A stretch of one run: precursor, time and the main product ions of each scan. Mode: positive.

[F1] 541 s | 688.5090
87.0494: 15; 99.0841: 21; 115.0780: 32; 117.0954: 84; 157.1072: 19; 157.1263: 23; 175.1364: 70; 233.1778: 31; 313.1989: 20; 331.2109: 34; 389.2526: 100; 390.2594: 22; 447.2953: 93; 448.2984: 27; 505.3371: 76; 506.3395: 28; 563.3766: 71; 564.3829: 21; 621.4183: 45; 622.4249: 19; 679.4569: 56; 680.4673: 18

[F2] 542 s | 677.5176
79.0713: 4; 87.0494: 25; 99.0840: 16; 108.0907: 32; 115.0799: 13; 117.0953: 27; 118.0983: 5; 137.1103: 8; 157.1262: 24; 175.1364: 29; 233.1786: 13; 309.2307: 5; 367.2739: 5; 438.2945: 5; 619.4207: 9; 619.7570: 5; 620.0888: 5; 674.1098: 76; 674.4421: 100; 674.7748: 51; 675.1140: 36; 675.4448: 15

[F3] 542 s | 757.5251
99.0862: 23; 117.0949: 100; 157.1074: 22; 157.1238: 28; 175.1369: 63; 186.1281: 22; 389.2138: 24; 389.2529: 52; 447.2935: 58; 505.3373: 45; 506.3405: 23; 535.3481: 24; 563.3416: 22; 563.3825: 31; 593.3911: 20; 621.4187: 30; 679.4266: 21; 679.4642: 21; 708.4630: 23; 728.4933: 29; 729.0071: 20; 737.4847: 38

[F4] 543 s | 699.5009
87.0485: 27; 89.0647: 27; 99.0859: 44; 115.0796: 35; 117.0947: 100; 133.0898: 56; 157.1094: 38; 175.1358: 74; 177.1154: 25; 186.1257: 30; 233.1803: 31; 313.2016: 46; 331.2111: 28; 389.2548: 96; 429.2854: 24; 447.2940: 80; 505.3364: 68; 506.3455: 26; 563.3721: 43; 621.4152: 46; 644.7590: 25; 679.4597: 41

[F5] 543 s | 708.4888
89.0642: 9; 99.0839: 11; 115.0792: 11; 117.0951: 16; 133.0899: 20; 144.0826: 13; 157.1258: 11; 175.1353: 8; 177.1162: 12; 233.1741: 8; 377.2143: 7; 393.2140: 12; 440.2656: 7; 648.7674: 10; 653.4264: 6; 653.7776: 7; 670.4582: 26; 670.9618: 16; 697.4324: 9; 705.4599: 7; 706.4673: 100; 706.9694: 79

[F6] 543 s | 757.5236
81.0370: 26; 99.0858: 37; 115.0802: 29; 117.0948: 100; 157.1081: 26; 157.1272: 33; 175.1365: 68; 186.1281: 31; 233.1770: 41; 371.2397: 27; 389.2508: 57; 447.2958: 49; 505.2954: 32; 505.3359: 48; 621.4155: 32; 651.4351: 28; 679.4529: 31; 697.8052: 24; 728.5026: 37; 728.9980: 38; 737.4650: 26; 737.4996: 40

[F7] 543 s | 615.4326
87.0497: 34; 89.0648: 36; 115.0793: 40; 117.0955: 56; 133.0919: 40; 175.1374: 52; 223.0683: 39; 233.1787: 28; 285.0122: 35; 286.0152: 30; 355.0742: 84; 356.0739: 100; 357.0717: 77; 358.0710: 26; 373.1037: 34; 389.2510: 30; 393.2125: 31; 447.2917: 37; 451.2537: 34; 505.3304: 32; 509.2960: 32; 567.3386: 40

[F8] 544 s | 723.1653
59.0554: 10; 87.0479: 15; 89.0627: 12; 97.0695: 10; 99.0850: 21; 115.0800: 18; 117.0952: 65; 133.0905: 22; 157.1053: 9; 157.1260: 20; 166.0945: 7; 175.1374: 48; 177.1174: 9; 233.1781: 23; 447.2881: 8; 663.4521: 18; 663.7848: 16; 693.4615: 9; 720.4594: 10; 720.9744: 9; 721.1096: 9; 721.4897: 100

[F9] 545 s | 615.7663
99.0840: 25; 117.0963: 53; 133.0890: 32; 157.1226: 25; 175.1368: 39; 223.0662: 25; 225.0634: 26; 233.1811: 24; 285.0104: 52; 287.0126: 26; 355.0726: 54; 356.0706: 69; 357.0695: 100; 361.0261: 26; 371.2437: 26; 373.0982: 26; 389.2522: 40; 393.2104: 29; 447.2894: 44; 451.2548: 32; 505.3349: 33; 563.3776: 29

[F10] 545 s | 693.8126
87.0479: 36; 89.0654: 52; 99.0850: 37; 115.0801: 56; 117.0939: 100; 133.0897: 93; 151.0907: 38; 157.1272: 51; 175.1372: 92; 177.1205: 38; 221.1437: 36; 393.2116: 52; 447.2924: 62; 505.3329: 43; 563.3741: 48; 633.1536: 39; 634.0905: 36; 634.7633: 38; 637.4101: 34; 691.1057: 48; 691.4550: 41; 691.7723: 48

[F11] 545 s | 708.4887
87.0495: 13; 99.0847: 21; 108.0907: 13; 115.0786: 17; 117.0947: 48; 133.0917: 33; 157.1261: 20; 175.1371: 32; 177.1165: 26; 389.2528: 14; 433.2659: 15; 435.2570: 16; 447.2864: 21; 623.3990: 13; 648.7716: 27; 649.1063: 27; 649.4344: 18; 654.1088: 19; 693.7896: 17; 706.1161: 15; 706.4694: 84; 706.9772: 100

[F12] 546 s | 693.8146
87.0489: 60; 89.0653: 45; 99.0865: 49; 108.0909: 55; 115.0782: 42; 117.0943: 87; 133.0874: 60; 144.0824: 42; 157.1264: 46; 175.1352: 100; 177.1156: 62; 186.1290: 33; 349.1871: 41; 355.2681: 40; 389.2537: 37; 447.2908: 42; 449.2709: 42; 505.3289: 45; 634.0947: 46; 690.5266: 40; 691.1016: 36; 691.4489: 41

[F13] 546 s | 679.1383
87.0487: 46; 99.0859: 41; 115.0785: 66; 117.0950: 100; 133.0900: 54; 144.0820: 48; 157.1258: 41; 175.1368: 90; 177.1164: 47; 233.1792: 46; 313.2036: 33; 389.2491: 36; 447.2899: 28; 468.2992: 28; 483.3096: 28; 490.8190: 25; 505.3299: 31; 535.3456: 25; 653.4047: 31; 667.4315: 31; 676.4321: 64; 677.4312: 39

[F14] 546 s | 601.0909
87.0492: 33; 99.0836: 33; 108.0910: 23; 115.0783: 27; 117.0945: 100; 133.0913: 33; 157.1250: 30; 175.1351: 74; 233.1766: 26; 313.2027: 31; 331.2147: 25; 349.1861: 40; 389.2518: 42; 390.2576: 33; 407.2297: 26; 447.2930: 51; 465.2663: 25; 505.3393: 48; 523.3044: 25; 563.3787: 47; 581.3638: 29; 598.9043: 26

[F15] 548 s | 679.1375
87.0485: 65; 89.0639: 95; 99.0843: 40; 117.0946: 100; 133.0901: 61; 157.1260: 60; 175.1381: 96; 177.1163: 51; 371.2488: 36; 389.2523: 48; 437.2314: 31; 463.2903: 42; 505.3306: 37; 563.3707: 38; 583.3325: 43; 624.4131: 33; 655.3805: 36; 676.1820: 63; 676.4371: 71; 676.6774: 34; 676.7685: 31; 677.4224: 36

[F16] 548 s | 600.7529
87.0494: 47; 99.0850: 72; 117.0948: 75; 133.0914: 47; 157.1264: 48; 175.1370: 100; 255.1594: 68; 313.2048: 52; 331.2140: 47; 349.1853: 68; 371.2428: 43; 389.2529: 100; 396.2439: 43; 407.2275: 40; 421.2438: 41; 447.2930: 71; 465.2691: 53; 505.3337: 49; 563.3790: 51; 595.3718: 54; 597.4102: 43; 597.9120: 93

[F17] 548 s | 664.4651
87.0490: 31; 89.0646: 25; 99.0856: 38; 115.0802: 23; 117.0959: 100; 133.0893: 58; 157.1250: 32; 175.1397: 32; 177.1160: 42; 377.2159: 23; 389.2496: 27; 405.2498: 30; 421.2466: 23; 447.2850: 30; 449.2742: 22; 505.3258: 25; 523.3113: 23; 609.4133: 29; 661.4250: 36; 661.7548: 31; 662.0852: 23; 662.4488: 22

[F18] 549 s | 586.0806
89.0624: 9; 99.0844: 8; 115.0776: 9; 117.0953: 18; 133.0906: 12; 175.1384: 14; 288.1512: 12; 299.1408: 58; 300.1425: 8; 301.1572: 100; 302.1632: 13; 313.2021: 8; 363.2009: 8; 371.2398: 8; 389.2488: 14; 421.2433: 10; 447.2973: 17; 479.2839: 8; 505.3357: 18; 537.3237: 10; 563.3757: 15; 584.3766: 16

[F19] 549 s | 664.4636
87.0477: 56; 89.0644: 52; 99.0851: 87; 108.0908: 43; 115.0788: 56; 117.0950: 78; 133.0896: 100; 157.1283: 49; 175.1376: 91; 177.1168: 59; 389.2468: 42; 405.2503: 34; 437.2378: 38; 447.2959: 39; 481.2651: 38; 505.3348: 37; 563.3745: 47; 597.3442: 40; 609.4175: 50; 661.4276: 51; 661.7523: 41; 662.4522: 44

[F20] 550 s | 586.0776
87.0479: 17; 99.0860: 19; 108.0900: 16; 117.0949: 57; 133.0881: 14; 157.1244: 17; 175.1379: 19; 233.1774: 26; 299.1425: 100; 300.1436: 23; 301.1581: 91; 331.2120: 24; 363.2023: 23; 371.2382: 18; 389.2544: 36; 403.2540: 14; 421.2384: 16; 447.2881: 20; 461.2937: 15; 505.3344: 26; 563.3807: 18; 584.3741: 40

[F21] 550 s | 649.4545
87.0481: 37; 89.0644: 30; 99.0849: 41; 108.0899: 31; 115.0804: 36; 117.0958: 100; 133.0891: 55; 157.1254: 37; 175.1369: 50; 177.1150: 37; 233.1796: 42; 361.2203: 27; 377.2199: 26; 447.2773: 27; 463.2831: 26; 505.3314: 31; 507.3147: 28; 561.3654: 27; 646.4907: 31; 646.7454: 28; 647.0738: 64; 647.4191: 51

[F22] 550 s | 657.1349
87.0494: 14; 89.0634: 8; 99.0852: 10; 117.0960: 20; 133.0899: 20; 157.1256: 10; 175.1357: 15; 177.1169: 8; 329.2005: 7; 389.2484: 8; 433.2670: 11; 447.2911: 12; 505.3308: 10; 634.7517: 9; 653.9222: 12; 654.0920: 92; 654.1718: 22; 654.4219: 100; 654.6746: 13; 654.7565: 70; 655.0902: 34; 655.4296: 16

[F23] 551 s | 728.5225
87.0497: 34; 99.0850: 31; 108.0903: 38; 115.0797: 21; 117.0950: 100; 133.0901: 20; 137.1102: 24; 157.1083: 23; 157.1261: 39; 166.1308: 17; 175.1367: 72; 177.1175: 16; 186.1282: 22; 233.1784: 44; 313.2003: 22; 331.2143: 21; 389.2534: 52; 447.2962: 60; 505.3363: 48; 563.3766: 49; 621.4201: 31; 679.4587: 42

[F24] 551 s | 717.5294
99.0852: 20; 115.0805: 20; 117.0952: 68; 157.1086: 19; 157.1273: 28; 175.1363: 49; 233.1772: 35; 313.2013: 26; 331.2094: 31; 371.2428: 17; 389.2540: 71; 447.2946: 100; 448.2988: 22; 505.3364: 73; 506.3383: 17; 563.3766: 63; 564.3801: 18; 621.4219: 49; 622.4218: 19; 664.4433: 21; 679.4607: 39; 680.4695: 20

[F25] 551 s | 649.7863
87.0485: 28; 89.0646: 37; 99.0851: 40; 115.0804: 34; 117.0951: 100; 133.0916: 29; 144.0809: 22; 157.1273: 33; 175.1356: 58; 177.1167: 22; 233.1788: 41; 305.1585: 24; 389.2497: 29; 447.2945: 38; 463.2962: 24; 495.2795: 37; 553.3264: 23; 611.3671: 31; 646.7395: 27; 647.0779: 32; 647.4527: 22; 647.7543: 22

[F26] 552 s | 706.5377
87.0487: 15; 99.0851: 14; 108.0896: 28; 115.0798: 26; 117.0955: 43; 133.0907: 7; 137.1118: 19; 157.1260: 24; 166.1313: 7; 175.1367: 41; 233.1795: 18; 291.2205: 7; 367.2718: 6; 649.4302: 18; 649.7654: 17; 650.1004: 10; 702.7838: 29; 703.1236: 99; 703.4576: 100; 703.7950: 45; 704.1254: 20; 704.4659: 10

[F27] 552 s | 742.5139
99.0849: 38; 115.0797: 53; 117.0951: 100; 133.0899: 46; 157.1255: 42; 175.1369: 57; 177.1181: 30; 389.2539: 60; 409.2679: 45; 433.2871: 31; 438.2884: 41; 438.7915: 35; 447.2929: 62; 467.3071: 47; 491.3174: 26; 496.3303: 44; 505.3341: 46; 563.3823: 28; 607.4065: 30; 621.4207: 34; 679.4650: 30; 688.4475: 28

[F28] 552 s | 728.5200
87.0493: 25; 99.0844: 23; 108.0914: 34; 115.0790: 34; 117.0950: 100; 133.0900: 19; 157.1094: 23; 157.1258: 41; 175.1377: 62; 177.1178: 17; 186.1280: 28; 233.1764: 31; 313.1987: 16; 371.2427: 17; 389.2552: 45; 447.2931: 57; 448.2979: 16; 505.3358: 58; 506.3362: 18; 563.3760: 44; 621.4180: 54; 679.4564: 38

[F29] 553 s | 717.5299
99.0845: 18; 117.0950: 82; 157.1091: 22; 157.1260: 27; 175.1362: 56; 186.1270: 20; 233.1780: 24; 313.2020: 26; 331.2101: 34; 389.2528: 78; 390.2546: 17; 445.2796: 17; 447.2948: 100; 448.2975: 23; 505.3355: 90; 563.3766: 58; 564.3810: 22; 621.4199: 51; 622.4291: 21; 664.4393: 18; 679.4642: 43; 713.8036: 22

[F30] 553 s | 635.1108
87.0482: 27; 89.0647: 20; 108.0900: 25; 115.0792: 33; 117.0945: 62; 133.0890: 19; 157.1249: 34; 175.1367: 50; 177.1153: 23; 371.2423: 19; 389.2556: 19; 391.2363: 17; 447.2921: 33; 505.3234: 22; 567.3381: 19; 581.3497: 16; 621.4114: 17; 631.9104: 53; 632.1545: 57; 632.4095: 100; 632.6581: 30; 633.1512: 31

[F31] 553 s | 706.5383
87.0485: 36; 89.0645: 10; 99.0855: 24; 108.0907: 41; 115.0782: 36; 117.0954: 71; 133.0908: 23; 137.1107: 18; 157.1261: 33; 158.1294: 11; 175.1368: 57; 177.1151: 12; 233.1787: 39; 649.4281: 39; 649.7670: 24; 650.0968: 16; 702.7932: 20; 703.1240: 73; 703.4542: 100; 703.5351: 17; 703.7892: 37; 704.1258: 22

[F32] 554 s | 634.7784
87.0500: 58; 89.0649: 47; 99.0854: 66; 115.0807: 44; 117.0952: 100; 133.0903: 40; 157.1246: 44; 175.1352: 56; 349.1876: 29; 389.2504: 42; 393.2097: 31; 447.2937: 49; 451.2536: 28; 505.3363: 54; 563.3812: 34; 567.3350: 35; 625.3807: 30; 631.9072: 74; 632.1559: 98; 632.4091: 99; 632.6607: 53; 633.1538: 39

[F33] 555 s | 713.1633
87.0493: 56; 89.0661: 28; 99.0856: 38; 115.0801: 32; 117.0949: 100; 133.0902: 46; 157.1274: 29; 175.1370: 71; 177.1147: 19; 233.1768: 32; 313.2007: 20; 331.2181: 26; 371.2386: 20; 389.2521: 62; 447.2959: 54; 505.3336: 56; 563.3700: 47; 619.4056: 23; 621.4199: 35; 653.4393: 25; 679.4654: 43; 710.4557: 23

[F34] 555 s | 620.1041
87.0489: 22; 89.0649: 18; 115.0802: 28; 117.0955: 51; 133.0902: 21; 157.1260: 22; 175.1364: 34; 177.1140: 15; 349.1859: 18; 389.2507: 24; 393.9746: 15; 447.2953: 24; 455.9911: 19; 475.9930: 25; 477.9934: 36; 505.3340: 29; 523.3126: 22; 540.0077: 100; 558.0179: 35; 581.3542: 31; 617.4014: 24; 617.7190: 18

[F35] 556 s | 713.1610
99.0858: 54; 115.0791: 39; 117.0950: 100; 133.0909: 54; 157.1260: 39; 175.1380: 79; 177.1150: 24; 331.2115: 31; 333.1903: 24; 389.2499: 45; 393.2118: 23; 447.2932: 45; 505.3368: 49; 561.3566: 26; 563.3800: 61; 621.4258: 24; 653.4459: 25; 653.7753: 28; 659.4332: 25; 679.4592: 36; 710.4502: 31; 711.4556: 27

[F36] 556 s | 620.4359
87.0485: 19; 115.0805: 16; 117.0944: 45; 133.0894: 19; 175.1377: 24; 177.1167: 18; 233.1735: 14; 349.1832: 24; 389.2538: 35; 393.9729: 27; 407.2289: 23; 447.2948: 32; 465.2648: 19; 475.9932: 21; 477.9914: 29; 505.3414: 19; 523.3155: 18; 540.0081: 100; 541.0131: 16; 558.0191: 33; 563.3771: 18; 581.3504: 16

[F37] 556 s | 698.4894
87.0471: 35; 89.0652: 37; 99.0864: 42; 115.0786: 31; 117.0956: 100; 133.0894: 78; 157.1255: 40; 175.1364: 56; 177.1159: 45; 233.1768: 38; 374.2344: 33; 447.2906: 33; 505.3266: 34; 521.3301: 31; 681.4465: 30; 695.4534: 71; 695.7268: 36; 695.7748: 34; 695.9697: 89; 696.2206: 86; 696.4706: 72; 696.7258: 42

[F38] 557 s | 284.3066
70.0692: 19; 83.0900: 47; 84.0851: 36; 182.1952: 18; 266.2888: 100; 267.2870: 18

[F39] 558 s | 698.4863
87.0491: 24; 89.0642: 21; 99.0848: 32; 115.0797: 46; 117.0953: 60; 133.0896: 38; 157.1276: 36; 175.1363: 40; 177.1169: 33; 389.2508: 23; 447.2956: 21; 490.3194: 20; 505.3376: 26; 681.4429: 24; 695.4432: 46; 695.7321: 30; 695.7720: 31; 695.9724: 50; 696.2193: 100; 696.4722: 71; 696.7204: 45; 696.9669: 27

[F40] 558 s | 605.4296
87.0479: 42; 99.0854: 49; 108.0903: 40; 115.0784: 33; 117.0956: 100; 157.1269: 41; 175.1365: 70; 177.1178: 36; 233.1761: 29; 305.1628: 38; 363.1991: 28; 371.2439: 39; 377.2180: 28; 389.2538: 65; 421.2417: 45; 447.3010: 53; 479.2842: 57; 505.3403: 35; 537.3228: 51; 563.3774: 47; 595.3618: 44; 603.4081: 62

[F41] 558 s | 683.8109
81.0348: 40; 87.0490: 54; 89.0652: 54; 99.0831: 54; 115.0800: 58; 117.0957: 98; 133.0894: 100; 157.1263: 45; 175.1357: 84; 177.1150: 47; 233.1778: 58; 421.2419: 40; 435.2615: 41; 439.2872: 40; 447.2965: 50; 461.2864: 40; 509.2969: 40; 579.3741: 53; 680.7629: 80; 681.0969: 75; 681.4411: 87; 681.7173: 40

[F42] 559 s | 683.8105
87.0498: 71; 89.0648: 43; 99.0849: 62; 115.0789: 67; 117.0946: 100; 133.0916: 72; 144.0794: 31; 157.1254: 43; 175.1380: 64; 233.1787: 31; 389.2520: 39; 447.2939: 54; 463.2854: 32; 505.3372: 43; 629.0938: 53; 637.4073: 34; 667.4277: 35; 680.4648: 32; 680.7686: 46; 681.0991: 66; 681.4434: 72; 681.7653: 30

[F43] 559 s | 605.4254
87.0487: 38; 89.0631: 37; 115.0793: 32; 117.0942: 68; 133.0893: 49; 137.1119: 35; 175.1366: 82; 305.1606: 37; 331.2138: 46; 363.2022: 43; 371.2403: 36; 374.2306: 33; 389.2514: 60; 421.2390: 38; 432.2723: 34; 435.2569: 44; 447.2948: 100; 479.2861: 51; 505.3321: 92; 537.3297: 61; 563.3776: 52; 603.4072: 55

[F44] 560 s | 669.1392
81.0357: 28; 89.0645: 30; 99.0849: 46; 108.0898: 32; 115.0797: 45; 117.0960: 100; 133.0908: 56; 151.0903: 30; 157.1274: 36; 175.1371: 66; 177.1171: 42; 391.2319: 29; 410.2615: 29; 447.2852: 53; 449.2711: 30; 621.4221: 32; 649.4344: 34; 666.0875: 55; 666.4202: 74; 666.7590: 46; 667.1002: 32; 667.4246: 28

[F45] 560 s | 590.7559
87.0490: 37; 99.0854: 42; 108.0911: 47; 115.0800: 56; 117.0952: 94; 133.0876: 36; 157.1270: 55; 175.1365: 54; 233.1777: 70; 313.2018: 36; 377.2144: 58; 389.2503: 70; 435.2582: 50; 447.2975: 61; 493.3023: 66; 505.3403: 43; 551.3426: 35; 563.3831: 40; 587.8813: 61; 588.1318: 100; 588.3817: 72; 588.6317: 45

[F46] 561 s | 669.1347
87.0494: 45; 89.0659: 36; 99.0856: 47; 115.0788: 53; 117.0955: 100; 132.1049: 32; 133.0892: 66; 175.1377: 64; 177.1179: 45; 233.1787: 28; 347.2086: 29; 363.2002: 27; 388.2471: 26; 389.2514: 33; 391.2334: 35; 405.2476: 31; 419.2606: 27; 435.2594: 26; 666.0881: 46; 666.4261: 38; 666.7622: 34; 667.4211: 33

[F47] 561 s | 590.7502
87.0482: 46; 99.0840: 59; 115.0790: 53; 117.0945: 86; 157.1270: 37; 175.1359: 95; 233.1781: 40; 313.2027: 39; 319.1768: 49; 331.2182: 39; 377.2178: 59; 389.2549: 94; 435.2588: 59; 447.2934: 100; 493.2974: 36; 505.3417: 48; 551.3400: 38; 563.3740: 44; 587.8801: 72; 588.1294: 65; 588.3799: 58; 588.6351: 52

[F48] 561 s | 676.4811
99.0853: 18; 108.0900: 19; 115.0784: 16; 117.0959: 58; 133.0895: 31; 157.1258: 16; 175.1352: 26; 177.1149: 14; 233.1779: 19; 389.2543: 19; 433.2686: 19; 447.2914: 20; 491.3104: 21; 505.3335: 14; 654.0967: 14; 654.4341: 28; 654.7652: 24; 673.4377: 100; 673.7764: 65; 674.1057: 61; 674.4417: 51; 674.7777: 19

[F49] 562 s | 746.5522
87.0490: 7; 99.0850: 8; 115.0787: 6; 117.0955: 24; 157.1071: 9; 157.1249: 10; 175.1367: 20; 186.1280: 7; 233.1778: 13; 331.2137: 8; 389.2513: 22; 447.2957: 32; 448.2987: 8; 505.3359: 27; 506.3414: 8; 563.3778: 19; 564.3822: 6; 621.4191: 20; 622.4226: 6; 679.4592: 16; 737.5015: 12; 744.8475: 100

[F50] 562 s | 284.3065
69.0756: 18; 70.0700: 39; 83.0901: 44; 84.0864: 76; 85.1067: 14; 98.1006: 34; 126.1302: 16; 266.2877: 100

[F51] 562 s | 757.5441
99.0848: 28; 115.0780: 35; 117.0952: 100; 133.0898: 26; 157.1064: 23; 157.1255: 40; 175.1369: 66; 186.1271: 43; 233.1770: 27; 313.2006: 28; 331.2114: 27; 389.2518: 60; 447.2935: 92; 505.3338: 92; 506.3356: 30; 563.3766: 74; 621.4186: 53; 679.4557: 36; 698.1267: 26; 698.4604: 40; 698.7975: 26; 737.5031: 42

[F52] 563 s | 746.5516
99.0841: 10; 115.0794: 10; 117.0952: 36; 157.1076: 12; 157.1263: 13; 175.1367: 26; 186.1273: 14; 233.1780: 18; 313.2002: 12; 331.2117: 11; 389.2540: 34; 447.2942: 46; 448.2967: 11; 505.3349: 35; 506.3379: 10; 563.3779: 33; 564.3815: 13; 621.4193: 33; 679.4585: 19; 680.4604: 9; 737.5020: 16; 744.8471: 100

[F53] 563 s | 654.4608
87.0495: 57; 89.0656: 35; 99.0851: 67; 115.0795: 75; 117.0954: 100; 133.0898: 93; 157.1268: 36; 175.1361: 83; 177.1164: 42; 282.2791: 32; 349.1857: 41; 371.2372: 39; 389.2493: 48; 391.2315: 43; 447.2894: 49; 505.3256: 37; 507.3121: 37; 535.3467: 35; 563.3779: 33; 651.4150: 93; 651.7420: 37; 652.0891: 46

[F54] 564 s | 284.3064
70.0701: 33; 83.0901: 58; 84.0857: 100; 97.1029: 54; 266.2892: 78

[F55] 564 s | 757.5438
99.0852: 47; 115.0789: 32; 117.0954: 100; 133.0920: 27; 157.1081: 51; 157.1236: 48; 175.1365: 81; 186.1282: 53; 233.1771: 49; 313.2008: 31; 389.2549: 66; 447.2946: 84; 505.3361: 90; 563.3762: 71; 621.4207: 71; 679.4594: 56; 698.4661: 26; 732.4882: 31; 737.5020: 41

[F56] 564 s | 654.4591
87.0494: 37; 89.0646: 47; 99.0854: 35; 108.0903: 36; 115.0812: 54; 117.0949: 75; 133.0895: 77; 157.1254: 63; 175.1380: 100; 177.1155: 55; 233.1769: 42; 349.1822: 42; 389.2469: 61; 393.2106: 58; 447.2847: 58; 505.3322: 81; 509.2977: 40; 563.3775: 58; 567.3326: 36; 621.4170: 51; 625.3837: 43; 651.4218: 39

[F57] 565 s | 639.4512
87.0492: 42; 89.0640: 24; 99.0856: 27; 108.0887: 32; 115.0793: 53; 117.0955: 100; 133.0900: 51; 157.1273: 39; 175.1361: 62; 177.1172: 28; 389.2542: 27; 405.2445: 26; 435.2554: 25; 463.2895: 24; 635.9104: 69; 636.1661: 46; 636.4155: 33; 636.7424: 26; 637.0699: 42; 637.4210: 69; 637.6815: 84; 637.9335: 61

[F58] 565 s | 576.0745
87.0485: 37; 99.0842: 51; 115.0802: 48; 117.0956: 90; 137.1100: 34; 175.1386: 94; 233.1774: 38; 313.2005: 46; 331.2090: 47; 333.1975: 47; 347.2093: 33; 351.2276: 36; 387.2426: 35; 389.2556: 100; 390.2550: 32; 391.2318: 56; 447.2983: 65; 449.2781: 52; 463.2835: 37; 505.3352: 71; 563.3738: 62; 573.3983: 39

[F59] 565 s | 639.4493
87.0491: 54; 99.0856: 27; 108.0906: 39; 115.0807: 53; 117.0955: 90; 133.0898: 53; 157.1250: 50; 175.1374: 61; 233.1788: 33; 313.2019: 26; 349.1836: 36; 389.2530: 35; 447.2959: 42; 505.3330: 41; 563.3788: 24; 581.3553: 28; 635.9141: 100; 636.1610: 56; 636.4149: 28; 637.4305: 68; 637.6822: 74; 637.9363: 38

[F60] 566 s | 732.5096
87.0484: 40; 89.0644: 19; 99.0856: 47; 108.0899: 56; 115.0803: 49; 117.0954: 100; 133.0917: 30; 137.1115: 25; 157.1266: 51; 166.1321: 18; 175.1373: 71; 233.1790: 38; 389.2485: 21; 393.2113: 17; 447.2899: 24; 505.3295: 19; 563.3775: 20; 621.4160: 20; 679.4584: 18; 728.9991: 41; 729.4998: 48; 730.0033: 17

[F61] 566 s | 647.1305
87.0497: 35; 89.0649: 26; 99.0854: 30; 115.0801: 30; 117.0957: 71; 133.0902: 53; 157.1256: 28; 175.1371: 44; 331.2096: 26; 349.1851: 36; 389.2465: 43; 418.2581: 33; 447.2913: 74; 505.3339: 75; 563.3718: 34; 621.4121: 33; 625.0801: 30; 644.0853: 100; 644.4219: 91; 644.7568: 92; 645.0929: 40; 645.4275: 34

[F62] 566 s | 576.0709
87.0482: 67; 99.0854: 37; 115.0803: 32; 117.0947: 39; 175.1392: 60; 233.1765: 33; 313.2020: 59; 331.2133: 41; 371.2474: 42; 388.2514: 32; 389.2598: 39; 431.2697: 54; 445.2793: 38; 446.2820: 33; 447.2910: 100; 489.3072: 46; 503.3156: 42; 505.3375: 64; 549.3445: 37; 563.3670: 33; 573.3955: 60; 573.4333: 54

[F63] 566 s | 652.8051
115.0789: 19; 117.0951: 32; 133.0886: 25; 157.1257: 16; 175.1358: 32; 233.1787: 20; 349.1866: 16; 389.2499: 40; 393.2139: 14; 447.2913: 35; 505.3351: 33; 509.2971: 18; 563.3728: 25; 567.3326: 20; 621.4172: 18; 625.3790: 13; 639.3966: 14; 649.0912: 39; 649.4308: 100; 649.7625: 71; 650.0957: 24; 650.4274: 18

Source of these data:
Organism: Mus musculus
MS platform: impact
Health: Chagas disease (infected)
Latitude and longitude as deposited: 32.84 N, 117.26 W
Infection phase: post
Material: feces
Method: LC-MS C18 positive ESI, maXis Impact
Treatment: Trypanosoma cruzi infection (CL+Luc)
Time: day 64 post-infection
Extract: 50% methanol
